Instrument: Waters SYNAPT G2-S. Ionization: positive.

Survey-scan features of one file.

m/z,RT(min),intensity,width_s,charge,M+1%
369.212,1.60,1.4e3,24,-,-
633.006,1.60,1.1e3,25,-,-
484.036,1.60,1.0e3,20,-,-
448.972,1.60,9.9e2,16,-,-
644.012,1.60,9.2e2,41,-,-
662.003,1.60,9.2e2,29,-,-
216.053,1.60,9.1e2,24,-,-
626.996,1.60,8.6e2,46,-,-
199.021,1.60,7.0e2,21,-,-
690.005,1.60,5.9e2,16,-,-
478.019,1.60,5.6e2,17,-,-
605.006,1.60,5.4e2,17,-,-
289.040,1.68,6.1e3,24,-,-
106.029,1.68,4.8e3,21,-,-
329.028,1.68,3.6e3,24,-,-
259.038,1.68,3.2e3,29,-,-
135.017,1.68,2.8e3,24,-,-
238.975,1.68,2.1e3,24,-,-
283.022,1.68,1.3e3,29,-,-
589.044,1.68,1.2e3,20,-,-
150.982,1.68,1.0e3,21,-,-
689.056,1.74,8.0e3,41,-,-
695.071,1.74,6.8e3,34,-,-
353.133,1.74,6.8e3,29,1,19
204.134,1.74,6.1e3,36,-,-
326.122,1.74,3.5e3,29,-,-
701.083,1.74,3.2e3,43,-,-
711.039,1.74,2.8e3,33,-,-
336.106,1.74,2.4e3,29,-,-
675.091,1.74,2.3e3,24,-,-
189.075,1.74,2.1e3,21,-,-
242.063,1.74,2.1e3,21,-,-
358.046,1.74,1.7e3,26,-,-
298.994,1.74,1.1e3,21,-,-
683.574,1.74,1.1e3,29,-,-
699.051,1.74,9.2e2,24,-,-
551.131,1.74,6.6e2,41,-,-
286.047,1.74,5.8e2,24,-,-
232.154,1.82,4.5e3,46,1,17
230.186,1.82,4.0e3,17,-,-
